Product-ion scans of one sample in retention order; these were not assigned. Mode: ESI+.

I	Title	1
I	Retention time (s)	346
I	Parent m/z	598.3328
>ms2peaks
1. [145.1054,82]
2. [146.0581,79]
3. [159.1069,104]
4. [162.0552,999]
5. [163.0574,163]
6. [180.1026,494]
7. [181.1023,107]
8. [189.1301,76]
9. [190.0488,739]
10. [208.0575,844]
11. [209.0629,132]
12. [319.2454,94]
13. [337.2518,178]
14. [355.2637,134]

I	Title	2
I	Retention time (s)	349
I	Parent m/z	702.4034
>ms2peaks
1. [137.0936,60]
2. [137.1344,78]
3. [149.1315,49]
4. [169.1277,49]
5. [279.2311,108]
6. [287.1739,141]
7. [333.1795,999]
8. [334.1820,227]
9. [335.1877,85]
10. [337.2349,123]
11. [338.2398,84]
12. [389.2304,50]
13. [391.2475,85]
14. [474.2517,69]

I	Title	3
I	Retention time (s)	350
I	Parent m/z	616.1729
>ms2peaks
1. [208.0569,18]
2. [337.2361,9]
3. [498.1476,17]
4. [543.1456,16]
5. [555.1556,15]
6. [557.1624,281]
7. [558.1696,84]
8. [559.1677,18]
9. [614.1813,66]
10. [616.1752,999]

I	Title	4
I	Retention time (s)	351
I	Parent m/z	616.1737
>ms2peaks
1. [498.1524,12]
2. [543.1477,14]
3. [555.1631,30]
4. [557.1617,292]
5. [558.1639,102]
6. [559.1707,24]
7. [614.1814,55]
8. [616.1754,999]

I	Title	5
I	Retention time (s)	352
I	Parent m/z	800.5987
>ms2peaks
1. [309.2566,45]
2. [355.2612,147]
3. [356.2664,37]
4. [373.2722,428]
5. [374.2760,127]
6. [391.2821,716]
7. [392.2858,205]
8. [393.2891,33]
9. [408.3094,31]
10. [413.2644,999]
11. [414.2689,181]
12. [431.2762,36]

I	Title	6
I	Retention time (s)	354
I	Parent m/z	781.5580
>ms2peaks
1. [309.2554,371]
2. [310.2581,78]
3. [337.2492,172]
4. [338.2545,37]
5. [355.2611,669]
6. [356.2653,171]
7. [373.2710,999]
8. [374.2743,279]
9. [391.2819,472]
10. [392.2856,122]

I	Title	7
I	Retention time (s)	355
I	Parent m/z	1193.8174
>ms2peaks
1. [413.2641,999]
2. [414.2680,285]
3. [415.2684,34]
4. [431.2789,57]
5. [616.1722,49]
6. [803.5455,435]
7. [804.5466,206]
8. [805.5574,68]

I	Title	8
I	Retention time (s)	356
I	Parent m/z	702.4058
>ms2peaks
1. [116.0724,57]
2. [175.1199,46]
3. [227.1729,43]
4. [229.1543,151]
5. [230.1605,40]
6. [287.1747,61]
7. [299.1334,44]
8. [315.1693,102]
9. [333.1781,999]
10. [334.1810,190]
11. [360.2001,40]
12. [474.2576,145]
13. [475.2607,40]
14. [587.3449,127]

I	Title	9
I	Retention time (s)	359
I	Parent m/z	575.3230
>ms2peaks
1. [158.0984,67]
2. [172.1181,55]
3. [210.1103,48]
4. [229.1476,72]
5. [271.1794,999]
6. [272.1833,239]
7. [276.1468,54]
8. [299.1730,375]
9. [300.1765,84]
10. [319.1844,327]
11. [320.1852,97]
12. [347.1746,59]
13. [412.2616,158]
14. [431.2865,54]

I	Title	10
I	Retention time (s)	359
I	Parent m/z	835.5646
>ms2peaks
1. [374.2733,49]
2. [411.2483,981]
3. [412.2518,289]
4. [413.2620,999]
5. [414.2611,189]
6. [415.2780,97]
7. [431.2745,40]
8. [437.1964,43]
9. [445.2915,373]
10. [446.3016,75]

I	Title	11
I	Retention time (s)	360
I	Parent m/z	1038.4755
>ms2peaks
1. [190.0439,50]
2. [208.0572,123]
3. [375.2727,43]
4. [468.3109,93]
5. [490.2921,74]
6. [524.2923,52]
7. [583.1703,55]
8. [598.3353,67]
9. [614.1816,44]
10. [616.1761,999]
11. [617.1734,526]
12. [618.1841,115]
13. [620.3240,85]
14. [621.3435,67]

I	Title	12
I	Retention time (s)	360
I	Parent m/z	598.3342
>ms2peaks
1. [146.0598,30]
2. [147.1169,33]
3. [159.1180,38]
4. [162.0546,670]
5. [163.0564,85]
6. [190.0496,537]
7. [191.0519,72]
8. [208.0598,999]
9. [209.0614,102]
10. [245.1571,40]
11. [337.2471,36]
12. [355.2600,405]
13. [356.2650,97]

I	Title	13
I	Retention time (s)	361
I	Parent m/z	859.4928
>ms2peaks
1. [437.1909,999]
2. [438.1935,276]
3. [439.1992,49]
4. [445.3001,31]
5. [468.3071,127]
6. [469.3078,45]

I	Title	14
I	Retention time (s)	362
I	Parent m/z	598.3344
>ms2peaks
1. [146.0601,213]
2. [147.0605,61]
3. [162.0546,999]
4. [163.0555,142]
5. [190.0489,627]
6. [191.0551,75]
7. [192.0649,80]
8. [208.0595,968]
9. [209.0632,154]
10. [227.1402,45]
11. [245.1495,49]
12. [337.2564,55]
13. [355.2616,575]
14. [356.2631,118]

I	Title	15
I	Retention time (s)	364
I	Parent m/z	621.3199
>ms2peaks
1. [230.0404,999]
2. [231.0439,116]
3. [232.0498,37]
4. [393.9728,60]
5. [413.2655,213]
6. [414.2646,87]
7. [455.9850,33]
8. [477.9943,81]
9. [540.0010,164]
10. [558.0084,50]
11. [621.3224,167]

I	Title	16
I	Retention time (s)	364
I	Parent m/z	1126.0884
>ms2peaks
1. [84.0466,65]
2. [129.1031,67]
3. [147.1076,63]
4. [245.0788,74]
5. [355.2603,68]
6. [443.2598,999]
7. [444.2621,326]
8. [445.2485,69]
9. [574.3027,95]
10. [580.3428,81]
11. [598.3268,82]
12. [620.3230,94]
13. [633.3270,73]
14. [894.0714,72]

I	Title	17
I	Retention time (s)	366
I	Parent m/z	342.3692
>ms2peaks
1. [113.0942,26]
2. [123.1206,34]
3. [177.1337,33]
4. [179.9681,29]
5. [184.2039,225]
6. [185.2108,56]
7. [186.2187,347]
8. [187.2209,51]
9. [198.1172,25]
10. [200.1938,44]
11. [201.2117,45]
12. [202.2171,349]
13. [203.2233,31]
14. [342.3701,999]

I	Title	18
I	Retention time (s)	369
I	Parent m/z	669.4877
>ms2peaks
1. [104.1099,25]
2. [129.1035,34]
3. [155.1001,26]
4. [156.0746,27]
5. [196.2103,31]
6. [203.1777,28]
7. [230.1593,25]
8. [246.0890,28]
9. [330.2414,25]
10. [336.9440,25]
11. [381.2876,33]
12. [406.2634,28]
13. [622.0225,98]
14. [669.4913,999]

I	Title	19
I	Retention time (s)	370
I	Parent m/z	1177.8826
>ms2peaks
1. [357.2767,915]
2. [358.2797,253]
3. [375.2874,472]
4. [376.2915,124]
5. [393.2971,64]
6. [767.5798,96]
7. [768.5829,54]
8. [785.5919,999]
9. [786.5944,524]
10. [787.5984,142]

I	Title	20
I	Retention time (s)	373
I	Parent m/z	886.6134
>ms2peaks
1. [104.1074,76]
2. [184.0724,125]
3. [476.3110,35]
4. [494.3224,999]
5. [495.3241,248]
6. [496.3271,47]

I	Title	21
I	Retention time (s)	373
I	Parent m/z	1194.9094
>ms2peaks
1. [357.2773,144]
2. [358.2835,31]
3. [375.2860,95]
4. [410.3237,348]
5. [411.3264,101]
6. [415.2794,999]
7. [416.2837,60]
8. [433.2891,153]
9. [785.5920,256]
10. [786.5968,137]
11. [787.5922,34]
12. [807.5735,758]
13. [808.5786,89]

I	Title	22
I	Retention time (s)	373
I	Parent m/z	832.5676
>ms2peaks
1. [216.0599,60]
2. [247.0493,80]
3. [299.2547,683]
4. [300.2553,132]
5. [357.2831,89]
6. [379.2220,63]
7. [422.2641,278]
8. [423.2701,84]
9. [437.1899,74]
10. [437.2643,191]
11. [440.2743,999]
12. [441.2801,305]
13. [442.2674,64]
14. [517.3109,76]

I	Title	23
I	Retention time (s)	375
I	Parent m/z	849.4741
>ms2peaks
1. [229.1502,245]
2. [287.1729,247]
3. [315.1685,223]
4. [357.2772,150]
5. [358.2749,107]
6. [459.2665,98]
7. [462.2568,89]
8. [480.2464,999]
9. [481.2500,229]
10. [516.3054,91]
11. [569.3360,103]
12. [621.3124,160]
13. [734.4078,236]
14. [807.9977,137]

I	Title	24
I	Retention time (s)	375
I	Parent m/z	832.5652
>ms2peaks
1. [142.0284,51]
2. [299.2572,896]
3. [300.2572,171]
4. [357.2783,88]
5. [379.2354,79]
6. [422.2645,438]
7. [437.1888,143]
8. [437.2721,88]
9. [438.2632,147]
10. [439.1872,64]
11. [440.2737,999]
12. [441.2762,286]
13. [443.2807,56]
14. [516.3036,95]

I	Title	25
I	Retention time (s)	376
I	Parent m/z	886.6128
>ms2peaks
1. [104.1068,70]
2. [184.0726,237]
3. [413.2611,32]
4. [476.3087,35]
5. [494.3232,999]
6. [495.3235,306]
7. [496.3225,33]

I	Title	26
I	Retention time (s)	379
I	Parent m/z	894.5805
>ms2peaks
1. [104.1085,160]
2. [361.2720,31]
3. [445.2346,73]
4. [446.2353,33]
5. [502.3242,64]
6. [504.3052,999]
7. [505.3072,201]
8. [506.3178,33]

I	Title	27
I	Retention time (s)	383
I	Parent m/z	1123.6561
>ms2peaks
1. [104.1085,59]
2. [520.3410,87]
3. [542.3185,999]
4. [543.3223,328]
5. [544.3293,120]

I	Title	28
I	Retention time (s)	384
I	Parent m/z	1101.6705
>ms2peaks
1. [104.1016,30]
2. [520.3382,999]
3. [521.3397,232]
4. [542.3205,164]

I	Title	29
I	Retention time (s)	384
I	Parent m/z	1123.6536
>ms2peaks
1. [104.1080,205]
2. [192.0620,59]
3. [520.3398,232]
4. [521.3456,124]
5. [542.3194,999]
6. [543.3235,336]
7. [544.3381,334]
8. [545.3477,102]
9. [566.3288,40]
10. [569.3323,40]
11. [582.3423,36]
12. [647.3396,38]
13. [1062.6611,44]
14. [1120.7986,39]

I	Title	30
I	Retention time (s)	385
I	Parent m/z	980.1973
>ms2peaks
1. [175.1186,275]
2. [246.1569,375]
3. [317.1894,327]
4. [328.1948,250]
5. [356.1904,692]
6. [357.1975,180]
7. [431.2388,222]
8. [488.2565,999]
9. [489.2583,262]
10. [520.3372,251]
11. [542.3195,453]
12. [543.3207,222]
13. [559.2904,543]
14. [672.3788,276]

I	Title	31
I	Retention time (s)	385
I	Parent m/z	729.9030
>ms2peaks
1. [136.0753,170]
2. [243.1345,184]
3. [246.1569,205]
4. [257.1205,137]
5. [328.1947,250]
6. [356.1889,242]
7. [406.1984,171]
8. [431.2324,205]
9. [488.2578,999]
10. [489.2646,223]
11. [559.2928,688]
12. [560.2609,126]
13. [560.2908,194]
14. [672.3840,248]

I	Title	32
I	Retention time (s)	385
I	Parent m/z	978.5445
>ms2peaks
1. [175.1179,290]
2. [246.1556,301]
3. [257.1259,131]
4. [317.1890,189]
5. [356.1911,523]
6. [357.1927,140]
7. [431.2290,248]
8. [488.2554,999]
9. [489.2597,252]
10. [520.3346,222]
11. [542.3211,251]
12. [559.2936,359]
13. [672.3712,172]
14. [801.4222,165]

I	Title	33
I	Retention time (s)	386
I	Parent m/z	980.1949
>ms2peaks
1. [175.1164,286]
2. [246.1518,269]
3. [317.1916,438]
4. [328.1946,174]
5. [356.1911,859]
6. [431.2328,403]
7. [488.2527,999]
8. [489.2592,252]
9. [521.3369,124]
10. [542.3159,218]
11. [559.2926,456]
12. [560.2878,134]
13. [673.3860,151]
14. [801.4267,160]

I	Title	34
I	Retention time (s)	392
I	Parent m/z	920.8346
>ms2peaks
1. [136.0706,447]
2. [161.0909,834]
3. [275.1407,310]
4. [314.1461,417]
5. [332.1450,707]
6. [356.2015,307]
7. [403.1913,512]
8. [454.2982,999]
9. [455.2991,649]
10. [462.2934,739]
11. [463.2996,327]
12. [465.3037,395]
13. [518.3231,552]
14. [645.3091,492]

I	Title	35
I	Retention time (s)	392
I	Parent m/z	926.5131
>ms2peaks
1. [313.2600,53]
2. [314.1515,68]
3. [332.1476,52]
4. [436.3047,53]
5. [454.2903,416]
6. [455.2904,78]
7. [476.2721,999]
8. [477.2839,148]
9. [496.3356,84]
10. [498.2569,54]
11. [518.3177,215]
12. [519.3166,68]
13. [922.0024,144]
14. [923.0336,119]

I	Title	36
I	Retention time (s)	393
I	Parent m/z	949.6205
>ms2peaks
1. [104.1071,78]
2. [184.0735,136]
3. [459.2499,35]
4. [478.3296,34]
5. [496.3367,999]
6. [497.3406,292]
7. [498.3458,48]
8. [518.3210,127]

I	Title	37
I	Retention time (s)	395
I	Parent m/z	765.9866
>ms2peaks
1. [104.1072,232]
2. [459.2440,105]
3. [496.3389,53]
4. [518.3191,999]
5. [519.3233,288]
6. [520.3257,49]

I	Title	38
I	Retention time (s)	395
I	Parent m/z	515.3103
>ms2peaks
1. [104.1073,310]
2. [146.9818,57]
3. [313.2716,61]
4. [459.2444,999]
5. [460.2470,67]

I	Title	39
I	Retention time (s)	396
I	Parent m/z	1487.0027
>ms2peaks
1. [496.3368,388]
2. [497.3429,127]
3. [498.3552,39]
4. [518.3143,79]
5. [519.3259,42]
6. [991.6667,999]
7. [992.6745,538]
8. [993.6832,213]
9. [994.6644,53]
10. [994.7249,38]
11. [995.7405,40]
12. [1013.3814,42]
13. [1013.6790,131]
14. [1486.9976,216]

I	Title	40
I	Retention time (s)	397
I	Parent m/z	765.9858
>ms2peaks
1. [104.1077,284]
2. [459.2455,88]
3. [496.3384,61]
4. [518.3200,999]
5. [519.3206,249]
6. [520.3268,55]

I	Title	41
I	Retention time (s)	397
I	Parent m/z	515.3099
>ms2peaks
1. [104.1075,286]
2. [146.9815,63]
3. [313.2712,45]
4. [459.2463,999]
5. [460.2507,63]

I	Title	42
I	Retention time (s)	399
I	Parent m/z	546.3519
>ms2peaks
1. [104.1083,222]
2. [107.0854,42]
3. [125.0000,56]
4. [146.9796,221]
5. [184.0720,999]
6. [258.1040,30]
7. [339.2901,227]
8. [340.2920,57]
9. [485.2593,126]
10. [486.2741,40]
11. [528.3311,39]
12. [544.3252,36]
13. [546.3522,56]

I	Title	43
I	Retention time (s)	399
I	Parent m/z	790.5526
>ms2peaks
1. [104.1093,265]
2. [105.1083,36]
3. [146.9796,37]
4. [184.0721,136]
5. [459.2462,390]
6. [460.2375,38]
7. [496.3350,37]
8. [518.3209,999]
9. [519.3213,339]
10. [520.3293,47]
11. [544.3197,51]

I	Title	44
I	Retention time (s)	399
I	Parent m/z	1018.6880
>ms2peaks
1. [104.1078,170]
2. [184.0742,876]
3. [460.2509,90]
4. [496.3387,999]
5. [497.3407,227]
6. [518.3205,895]
7. [519.3248,346]
8. [522.3535,770]
9. [523.3569,306]
10. [524.3569,92]
11. [544.3304,353]
12. [545.3343,173]
13. [1015.6700,107]
14. [1018.6827,220]

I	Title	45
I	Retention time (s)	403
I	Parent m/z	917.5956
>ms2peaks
1. [104.1058,121]
2. [339.2840,505]
3. [340.2925,123]
4. [420.2850,81]
5. [438.2951,618]
6. [439.2965,129]
7. [462.2980,283]
8. [480.3064,999]
9. [481.3059,228]
10. [482.2582,280]
11. [482.3584,668]
12. [483.2592,82]
13. [483.3575,147]
14. [544.3377,135]

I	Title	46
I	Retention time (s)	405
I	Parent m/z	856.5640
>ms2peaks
1. [104.1080,174]
2. [105.1079,41]
3. [157.1067,31]
4. [438.3019,71]
5. [485.2207,30]
6. [485.2625,200]
7. [486.2671,41]
8. [504.3437,43]
9. [544.3358,999]
10. [545.3399,218]
11. [546.3521,55]

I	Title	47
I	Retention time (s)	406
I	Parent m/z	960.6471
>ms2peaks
1. [104.1072,84]
2. [184.0728,88]
3. [480.3419,109]
4. [481.3448,33]
5. [482.3616,34]
6. [504.3418,31]
7. [522.3522,999]
8. [523.3580,319]
9. [524.3628,59]
10. [544.3353,88]

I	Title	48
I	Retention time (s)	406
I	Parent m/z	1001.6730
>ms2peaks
1. [104.1078,162]
2. [184.0749,70]
3. [480.3425,469]
4. [481.3463,101]
5. [482.3581,108]
6. [485.2642,31]
7. [504.3430,79]
8. [522.3550,999]
9. [523.3560,286]
10. [524.3558,76]
11. [544.3355,249]
12. [545.3398,65]

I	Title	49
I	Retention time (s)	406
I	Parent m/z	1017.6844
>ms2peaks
1. [104.1078,290]
2. [184.0691,186]
3. [266.2789,77]
4. [480.3412,151]
5. [485.2576,180]
6. [496.3361,386]
7. [502.3220,213]
8. [522.3506,868]
9. [523.3624,239]
10. [524.3788,83]
11. [544.3340,999]
12. [545.3384,402]
13. [546.3197,78]
14. [1017.6737,96]

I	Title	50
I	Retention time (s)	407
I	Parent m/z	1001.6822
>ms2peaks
1. [104.1079,146]
2. [184.0732,84]
3. [480.3407,430]
4. [481.3489,182]
5. [482.3566,53]
6. [485.2623,37]
7. [502.3239,45]
8. [504.3477,31]
9. [522.3538,999]
10. [523.3579,283]
11. [524.3721,33]
12. [544.3331,253]
13. [545.3422,56]
14. [1001.6950,134]

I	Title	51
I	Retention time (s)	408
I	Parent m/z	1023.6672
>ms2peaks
1. [104.1073,234]
2. [143.0792,67]
3. [159.0934,63]
4. [195.1010,63]
5. [311.2588,77]
6. [480.3421,107]
7. [502.3269,160]
8. [522.3543,200]
9. [523.3563,95]
10. [544.3349,999]
11. [545.3345,249]
12. [547.3336,77]
13. [596.3356,83]
14. [1005.5103,65]

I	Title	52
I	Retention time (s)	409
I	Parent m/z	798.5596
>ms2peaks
1. [104.1088,254]
2. [135.0052,49]
3. [144.9932,42]
4. [184.0656,53]
5. [200.1038,47]
6. [233.1107,47]
7. [355.2624,43]
8. [443.2543,345]
9. [444.2580,77]
10. [445.2628,47]
11. [486.2460,64]
12. [502.3253,999]
13. [503.3316,410]
14. [504.3345,131]

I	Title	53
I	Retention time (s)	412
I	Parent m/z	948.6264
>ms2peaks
1. [104.1083,180]
2. [121.0656,45]
3. [251.2007,45]
4. [310.3178,48]
5. [438.2941,46]
6. [443.2567,69]
7. [464.3052,185]
8. [480.3381,44]
9. [482.3522,48]
10. [486.2937,401]
11. [487.3002,168]
12. [522.3710,48]
13. [544.3337,999]
14. [545.3409,241]

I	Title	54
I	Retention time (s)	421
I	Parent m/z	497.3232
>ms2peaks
1. [86.0997,104]
2. [104.1058,98]
3. [109.0524,61]
4. [124.9388,56]
5. [163.1095,80]
6. [184.0729,999]
7. [193.0911,59]
8. [198.9738,194]
9. [218.0724,54]
10. [258.0973,50]
11. [313.2661,66]
12. [326.2711,63]
13. [371.1911,53]
14. [497.3234,392]

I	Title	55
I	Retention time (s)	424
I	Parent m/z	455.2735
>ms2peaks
1. [93.0723,35]
2. [98.9845,407]
3. [125.0123,33]
4. [125.0954,44]
5. [155.0108,999]
6. [156.0135,38]
7. [173.0202,38]
8. [242.1622,40]
9. [280.3013,148]
10. [285.1971,32]
11. [285.2433,37]
12. [298.3031,42]
13. [341.3183,40]
14. [453.3136,75]

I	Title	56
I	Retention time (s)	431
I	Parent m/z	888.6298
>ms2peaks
1. [216.0654,100]
2. [313.2724,72]
3. [341.3033,445]
4. [342.3096,139]
5. [421.2628,76]
6. [464.2718,51]
7. [464.3110,142]
8. [465.3163,41]
9. [479.3354,44]
10. [481.3125,46]
11. [482.3222,999]
12. [483.3232,372]
13. [487.3258,45]
14. [504.3085,42]

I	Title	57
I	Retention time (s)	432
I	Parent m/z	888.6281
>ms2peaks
1. [310.3141,46]
2. [313.2677,216]
3. [341.3017,553]
4. [342.3156,120]
5. [371.2993,80]
6. [421.2757,47]
7. [429.3045,55]
8. [464.3211,172]
9. [478.2342,55]
10. [479.3311,48]
11. [482.3235,999]
12. [483.3219,269]
13. [484.3258,60]
14. [546.3482,105]

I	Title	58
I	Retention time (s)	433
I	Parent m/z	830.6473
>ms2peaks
1. [209.1500,69]
2. [245.1265,112]
3. [289.2125,76]
4. [315.2896,93]
5. [371.2933,999]
6. [372.2967,197]
7. [389.3020,441]
8. [407.3138,95]
9. [423.2252,75]
10. [424.3295,85]
11. [425.3313,74]
12. [429.2926,477]
13. [487.2715,86]
14. [546.3383,84]

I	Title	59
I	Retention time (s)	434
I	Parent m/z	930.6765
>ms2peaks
1. [104.1078,149]
2. [184.0727,116]
3. [506.3614,38]
4. [524.3683,999]
5. [525.3713,327]
6. [526.3774,62]
7. [546.3483,74]
8. [547.3729,30]

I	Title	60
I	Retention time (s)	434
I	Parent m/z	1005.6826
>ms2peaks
1. [104.1072,48]
2. [184.0732,73]
3. [506.3613,43]
4. [524.3682,999]
5. [525.3731,210]
6. [526.3666,34]
7. [546.3508,283]
8. [547.3506,82]

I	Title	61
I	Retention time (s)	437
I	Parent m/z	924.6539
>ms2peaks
1. [104.1078,214]
2. [487.2797,137]
3. [488.2799,38]
4. [524.3633,38]
5. [546.3503,999]
6. [547.3551,435]
7. [548.3588,32]
8. [922.0027,351]
9. [923.0076,96]

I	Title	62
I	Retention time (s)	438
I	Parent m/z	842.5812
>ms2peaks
1. [104.1084,219]
2. [134.0149,34]
3. [184.0438,55]
4. [193.0782,38]
5. [307.2192,35]
6. [445.2617,45]
7. [487.2776,236]
8. [488.2864,50]
9. [490.2858,34]
10. [546.2830,70]
11. [546.3476,999]
12. [547.3473,195]
13. [548.3506,38]
14. [549.3679,33]

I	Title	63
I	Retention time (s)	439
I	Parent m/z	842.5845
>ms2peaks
1. [104.1087,252]
2. [133.1006,61]
3. [135.0044,61]
4. [149.0575,63]
5. [276.9419,66]
6. [337.1464,75]
7. [377.1307,61]
8. [437.2111,63]
9. [487.2783,469]
10. [488.2759,97]
11. [546.2740,103]
12. [546.3495,999]
13. [547.3555,371]
14. [548.3630,111]

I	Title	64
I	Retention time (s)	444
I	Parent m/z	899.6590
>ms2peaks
1. [184.0702,88]
2. [294.3217,134]
3. [312.2915,78]
4. [312.3246,106]
5. [339.2831,75]
6. [363.2775,81]
7. [392.2892,109]
8. [424.2769,78]
9. [455.3309,999]
10. [456.3325,313]
11. [457.3304,91]
12. [466.3242,753]
13. [467.3242,341]
14. [468.3215,144]

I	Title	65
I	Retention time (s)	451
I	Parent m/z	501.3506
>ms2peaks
1. [91.0573,42]
2. [120.0885,46]
3. [123.0859,39]
4. [139.1135,48]
5. [161.0936,40]
6. [177.0543,81]
7. [179.1495,42]
8. [181.1247,39]
9. [191.1560,55]
10. [194.0169,45]
11. [313.2731,150]
12. [367.2149,39]
13. [499.3376,56]
14. [501.3537,999]

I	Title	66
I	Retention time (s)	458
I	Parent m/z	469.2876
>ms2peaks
1. [97.1053,46]
2. [98.9841,430]
3. [105.0657,41]
4. [112.9977,148]
5. [136.0717,80]
6. [140.0656,38]
7. [155.0098,999]
8. [163.1438,51]
9. [169.0105,60]
10. [189.1290,44]
11. [212.0961,42]
12. [225.1223,45]
13. [229.0434,85]
14. [337.2687,142]

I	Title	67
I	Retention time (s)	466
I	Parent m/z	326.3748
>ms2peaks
1. [184.2051,76]
2. [186.2209,828]
3. [187.2246,129]
4. [326.3762,999]

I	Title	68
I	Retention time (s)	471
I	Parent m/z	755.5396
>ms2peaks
1. [177.1163,58]
2. [184.0751,573]
3. [191.0029,52]
4. [236.9095,49]
5. [377.2625,375]
6. [378.2693,86]
7. [380.9537,50]
8. [381.2548,52]
9. [401.2628,999]
10. [402.2699,159]
11. [403.2217,84]
12. [455.0880,50]
13. [480.2483,52]
14. [490.2727,49]

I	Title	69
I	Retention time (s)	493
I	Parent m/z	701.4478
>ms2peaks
1. [184.0724,841]
2. [185.0752,48]
3. [373.2085,999]
4. [374.2098,268]
5. [375.2196,42]

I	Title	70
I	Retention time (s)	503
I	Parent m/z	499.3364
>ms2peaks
1. [125.0358,35]
2. [135.0816,36]
3. [140.0464,37]
4. [140.0649,48]
5. [184.0756,79]
6. [189.0370,40]
7. [235.1241,37]
8. [291.1461,41]
9. [358.6833,50]
10. [481.3320,53]
11. [482.3295,51]
12. [496.2154,35]
13. [497.3698,38]
14. [499.3331,999]

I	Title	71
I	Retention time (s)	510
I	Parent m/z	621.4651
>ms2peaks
1. [86.0342,55]
2. [97.0628,62]
3. [109.0667,69]
4. [307.2221,99]
5. [337.2325,320]
6. [338.2345,75]
7. [339.1508,79]
8. [413.9794,128]
9. [455.9823,80]
10. [475.9764,65]
11. [477.9904,69]
12. [540.0057,76]
13. [558.0139,107]
14. [621.4666,999]

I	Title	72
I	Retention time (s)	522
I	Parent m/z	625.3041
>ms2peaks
1. [123.0407,67]
2. [123.1230,89]
3. [134.9954,60]
4. [205.1477,60]
5. [226.9463,70]
6. [269.0136,305]
7. [286.9566,63]
8. [342.2933,69]
9. [463.2321,172]
10. [558.0176,115]
11. [559.0286,62]
12. [622.0280,999]
13. [623.0319,255]
14. [625.3118,105]

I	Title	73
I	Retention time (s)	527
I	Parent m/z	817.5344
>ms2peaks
1. [113.0031,238]
2. [133.0849,111]
3. [146.9814,87]
4. [147.1006,59]
5. [169.0251,999]
6. [171.0319,57]
7. [184.0753,255]
8. [221.2186,64]
9. [297.2791,68]
10. [363.2889,85]
11. [367.1267,54]
12. [409.2606,128]
13. [625.2985,54]
14. [814.5677,59]

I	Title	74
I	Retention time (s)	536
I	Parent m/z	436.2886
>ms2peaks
1. [97.1024,64]
2. [112.1161,58]
3. [112.9986,999]
4. [119.0909,71]
5. [125.0206,74]
6. [137.0075,54]
7. [140.0673,53]
8. [169.0261,249]
9. [177.0898,77]
10. [233.1554,58]
11. [267.1170,101]

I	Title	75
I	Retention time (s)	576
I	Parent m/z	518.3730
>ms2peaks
1. [135.0019,76]
2. [139.1227,75]
3. [175.0320,115]
4. [176.0632,94]
5. [249.0639,119]
6. [305.1299,314]
7. [306.1273,104]
8. [361.1914,999]
9. [362.1956,245]
10. [417.2547,307]
11. [418.2656,85]
12. [419.1908,58]
13. [421.2038,67]
14. [473.3025,113]

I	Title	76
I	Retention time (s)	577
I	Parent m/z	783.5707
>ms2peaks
1. [103.0774,53]
2. [133.0847,32]
3. [177.1065,40]
4. [184.0727,999]
5. [189.1490,36]
6. [191.1350,55]
7. [393.2965,369]
8. [394.2962,88]
9. [413.2642,256]
10. [414.2707,54]

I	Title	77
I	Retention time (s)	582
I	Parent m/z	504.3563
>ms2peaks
1. [80.9486,40]
2. [163.0009,50]
3. [175.0343,102]
4. [184.8880,44]
5. [235.0525,278]
6. [236.0619,44]
7. [252.8855,39]
8. [291.1143,692]
9. [292.1202,163]
10. [347.1761,999]
11. [348.1810,155]
12. [403.2379,168]
13. [404.2362,76]
14. [459.2882,79]

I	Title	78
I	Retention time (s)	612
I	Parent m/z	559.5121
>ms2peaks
1. [132.9833,20]
2. [158.9657,38]
3. [175.0311,38]
4. [177.0263,20]
5. [177.1336,21]
6. [184.8896,22]
7. [216.9165,35]
8. [217.0075,23]
9. [279.1178,20]
10. [285.0078,26]
11. [331.1154,22]
12. [447.3049,22]
13. [557.4374,19]
14. [559.5131,999]

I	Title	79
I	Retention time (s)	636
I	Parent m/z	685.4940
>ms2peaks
1. [123.0431,121]
2. [147.0059,82]
3. [166.0861,76]
4. [216.9227,75]
5. [224.0938,95]
6. [277.1416,119]
7. [327.2216,85]
8. [479.2406,180]
9. [480.2515,90]
10. [617.5064,999]
11. [618.5056,314]
12. [619.5081,132]
13. [627.5728,78]
14. [683.5387,127]

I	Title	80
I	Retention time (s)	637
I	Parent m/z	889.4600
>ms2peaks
1. [123.1221,37]
2. [125.0532,45]
3. [157.1206,46]
4. [158.9601,214]
5. [179.0942,42]
6. [191.0637,38]
7. [225.1072,49]
8. [226.9187,75]
9. [226.9491,999]
10. [227.9511,66]
11. [294.9371,182]
12. [296.9988,37]
13. [352.8981,44]
14. [397.1703,41]

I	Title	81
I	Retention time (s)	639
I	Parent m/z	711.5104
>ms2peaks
1. [197.0785,67]
2. [215.1269,89]
3. [260.9433,68]
4. [495.2580,81]
5. [496.2756,78]
6. [551.3248,95]
7. [552.3203,105]
8. [607.3889,161]
9. [608.3875,72]
10. [643.5192,999]
11. [644.5252,616]
12. [645.5361,157]
13. [663.4641,132]
14. [664.4579,92]

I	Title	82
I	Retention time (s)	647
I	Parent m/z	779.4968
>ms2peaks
1. [90.9746,80]
2. [158.9689,62]
3. [175.1348,44]
4. [184.0698,54]
5. [186.1417,42]
6. [233.1688,52]
7. [295.1713,43]
8. [359.0306,56]
9. [361.1969,56]
10. [373.0950,44]
11. [379.1612,45]
12. [643.5260,999]
13. [644.5299,521]
14. [645.5300,108]

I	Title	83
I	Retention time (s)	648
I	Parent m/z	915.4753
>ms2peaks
1. [158.9617,171]
2. [226.9510,999]
3. [227.9578,36]
4. [279.1431,31]
5. [294.9378,105]
6. [479.2526,57]

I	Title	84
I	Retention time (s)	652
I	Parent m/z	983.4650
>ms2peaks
1. [158.9642,119]
2. [175.1322,50]
3. [226.9496,999]
4. [227.9562,52]
5. [271.1529,45]
6. [294.8788,41]
7. [294.9337,77]
8. [362.9221,131]
9. [463.3788,41]

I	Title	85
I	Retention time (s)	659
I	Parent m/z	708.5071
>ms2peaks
1. [221.1160,84]
2. [331.1152,63]
3. [337.1686,59]
4. [439.2214,72]
5. [495.2622,76]
6. [551.3348,83]
7. [552.3210,105]
8. [607.3866,180]
9. [608.3907,125]
10. [643.5203,999]
11. [644.5330,247]
12. [663.4139,62]
13. [663.4508,121]
14. [664.4626,72]

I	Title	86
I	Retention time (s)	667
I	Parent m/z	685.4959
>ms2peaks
1. [90.9792,124]
2. [197.0752,94]
3. [233.1035,71]
4. [237.1029,103]
5. [253.1016,63]
6. [267.1127,62]
7. [289.2017,78]
8. [311.1412,66]
9. [447.2841,88]
10. [480.2407,63]
11. [617.5074,999]
12. [618.5098,538]
13. [619.5042,149]
14. [683.5462,92]

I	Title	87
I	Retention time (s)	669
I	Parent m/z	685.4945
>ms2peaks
1. [90.9787,70]
2. [177.1249,54]
3. [181.0794,50]
4. [195.0938,73]
5. [279.1540,70]
6. [295.1512,63]
7. [313.2686,54]
8. [367.1821,65]
9. [479.2552,57]
10. [617.5046,999]
11. [618.5064,453]
12. [618.7256,47]
13. [619.5193,106]
14. [620.5061,47]

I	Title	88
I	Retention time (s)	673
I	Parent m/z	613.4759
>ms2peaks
1. [62.0299,53]
2. [158.0879,45]
3. [184.1060,46]
4. [193.0862,45]
5. [209.1179,50]
6. [223.1290,45]
7. [265.0992,49]
8. [307.1895,49]
9. [313.2676,129]
10. [346.3304,46]
11. [403.3113,54]
12. [610.3522,47]
13. [611.4678,47]
14. [613.4748,999]

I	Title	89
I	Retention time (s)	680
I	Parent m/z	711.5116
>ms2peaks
1. [211.0904,34]
2. [279.1212,38]
3. [476.2658,34]
4. [495.2468,45]
5. [551.3195,86]
6. [552.3235,45]
7. [607.3770,38]
8. [608.4053,37]
9. [643.5230,999]
10. [644.4245,34]
11. [644.5268,505]
12. [645.5353,134]
13. [663.4460,50]
14. [709.5712,33]

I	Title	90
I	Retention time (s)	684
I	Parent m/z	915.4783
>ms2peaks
1. [87.0406,37]
2. [158.9621,155]
3. [226.9499,999]
4. [227.9449,41]
5. [253.1440,34]
6. [294.9341,130]
7. [325.1860,35]
8. [367.1341,36]
9. [370.0354,33]
10. [526.2920,34]
11. [911.8111,39]

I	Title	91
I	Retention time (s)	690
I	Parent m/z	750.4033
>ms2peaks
1. [143.0637,36]
2. [226.9468,46]
3. [235.1252,36]
4. [406.2735,35]
5. [407.2379,41]
6. [421.2570,50]
7. [480.2515,35]
8. [617.5113,85]
9. [618.5189,36]
10. [709.3748,999]
11. [710.3851,440]
12. [711.3776,621]
13. [712.3752,225]
14. [713.3851,44]

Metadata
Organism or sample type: Mus musculus
Acquired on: maXis 4G
Treatment: vehicle
Material: caecum
Extract: methanol-water (7:3)
Dataset: Bile acids gavage experiment
Keywords: bile acids, mice
Accession: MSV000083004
